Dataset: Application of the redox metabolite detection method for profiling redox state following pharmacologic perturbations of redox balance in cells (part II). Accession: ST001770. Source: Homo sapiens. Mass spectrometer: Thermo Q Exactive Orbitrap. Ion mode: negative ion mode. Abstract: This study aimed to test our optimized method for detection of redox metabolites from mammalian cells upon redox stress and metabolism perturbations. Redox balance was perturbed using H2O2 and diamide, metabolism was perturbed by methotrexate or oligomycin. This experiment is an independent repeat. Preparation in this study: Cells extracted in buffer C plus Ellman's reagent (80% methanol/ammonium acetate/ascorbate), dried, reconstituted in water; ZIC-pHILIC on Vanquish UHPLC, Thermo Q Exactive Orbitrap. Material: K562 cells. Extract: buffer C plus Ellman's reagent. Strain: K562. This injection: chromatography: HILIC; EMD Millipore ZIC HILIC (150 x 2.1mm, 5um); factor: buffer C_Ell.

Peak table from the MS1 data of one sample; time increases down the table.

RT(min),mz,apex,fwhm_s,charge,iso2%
9.68,265.021,9.2e4,6,-,-
9.68,223.029,8.1e4,9,-,-
9.68,258.062,7.9e4,4,-,-
9.68,673.208,7.1e4,6,-,-
9.68,242.944,7.1e4,6,-,-
9.68,577.568,6.6e4,4,-,-
9.70,688.214,6.0e5,9,1,5
9.70,505.145,4.7e5,12,1,-
9.70,306.051,2.0e5,7,-,-
9.72,168.028,7.4e5,15,-,-
9.72,695.248,6.3e5,9,1,5
9.72,147.043,5.0e5,11,-,-
9.72,167.035,5.0e5,13,-,-
9.72,315.081,4.7e5,9,1,-
9.72,152.060,4.2e5,13,-,-
9.72,351.094,3.9e5,11,1,-
9.72,114.056,3.5e5,108,-,-
9.72,659.234,2.8e5,7,1,-
9.72,344.061,2.7e5,15,-,-
9.72,357.108,2.5e5,6,-,-
9.72,322.079,2.1e5,10,-,-
9.72,359.095,1.6e5,13,-,-
9.72,185.969,1.6e5,26,-,-
9.72,239.060,1.3e5,6,-,-
9.72,878.316,1.3e5,9,-,-
9.72,173.980,1.2e5,11,-,-
9.72,312.086,1.2e5,11,-,-
9.72,256.237,9.9e4,21,-,-
9.72,278.047,8.3e4,6,-,-
9.72,356.076,7.5e4,6,-,-
9.72,301.081,7.4e4,6,-,-
9.72,311.102,7.4e4,6,-,-
9.72,335.017,7.3e4,6,-,-
9.72,243.076,7.2e4,6,-,-
9.72,261.150,7.1e4,6,-,-
9.72,220.147,6.8e4,6,-,-
9.72,490.140,6.0e4,6,-,-
9.74,533.139,2.5e5,11,1,-
9.74,357.155,1.4e5,11,-,-
9.76,156.030,9.6e5,13,-,-
9.76,112.040,5.0e5,13,-,-
9.76,199.171,3.0e5,182,-,-
9.76,146.093,1.8e5,11,-,-
9.76,242.080,1.5e5,6,-,-
9.76,245.056,1.3e5,13,-,-
9.76,229.959,1.3e5,14,-,-
9.76,185.112,1.2e5,180,-,-
9.76,135.045,1.2e5,24,-,-
9.76,343.077,1.0e5,9,-,-
9.76,229.060,7.5e4,6,-,-
9.76,394.053,6.5e4,6,-,-
9.76,226.018,6.4e4,6,-,-
9.76,372.055,6.0e4,9,-,-
9.79,131.083,9.2e5,13,-,-
9.79,174.089,7.7e5,13,-,-
9.79,381.543,1.8e5,17,2,-
9.79,190.036,1.4e5,9,-,-
9.79,143.071,9.7e4,9,-,-
9.79,157.087,9.6e4,11,-,-
9.79,249.150,7.6e4,6,-,-
9.79,253.002,7.0e4,9,-,-
9.79,482.041,6.8e4,15,-,-
9.79,239.140,6.7e4,11,-,-
9.79,282.252,6.6e4,6,-,-
9.79,305.051,6.4e4,4,-,-
9.81,343.092,1.6e5,12,-,-
9.83,171.139,2.9e5,193,-,-
9.83,300.049,1.7e5,12,-,-
9.83,145.051,1.5e5,30,-,-
9.83,115.040,1.4e5,184,-,-
9.83,250.145,1.2e5,11,-,-
9.83,353.054,1.0e5,10,-,-
9.83,241.217,9.5e4,6,-,-
9.83,275.013,8.4e4,13,-,-
9.83,223.028,7.9e4,6,-,-
9.83,541.002,7.1e4,17,-,-
9.83,307.115,7.0e4,11,-,-
9.83,245.033,7.0e4,6,-,-
9.86,267.072,7.1e5,12,1,-
9.86,115.076,4.1e5,308,-,-
9.86,869.193,2.6e5,11,-,-
9.86,315.097,2.1e5,12,-,-
9.86,277.057,1.8e5,15,-,-
9.86,443.105,1.6e5,11,-,-
9.86,360.046,1.5e5,10,-,-
9.86,374.042,1.4e5,8,-,-
9.86,491.129,1.2e5,9,-,-
9.86,284.054,1.1e5,6,-,-
9.86,334.126,9.8e4,10,-,-
9.86,454.572,9.2e4,9,-,-
9.86,390.037,8.7e4,15,-,-
9.86,350.050,8.3e4,6,-,-
9.86,76.238,7.4e4,9,-,-
9.86,487.127,7.2e4,11,-,-
9.86,261.150,7.1e4,6,-,-
9.86,335.063,6.8e4,6,-,-
9.86,143.035,6.7e4,9,-,-
9.86,270.073,6.5e4,6,-,-
9.88,481.040,3.2e5,15,2,-
9.90,368.056,8.0e5,19,-,-
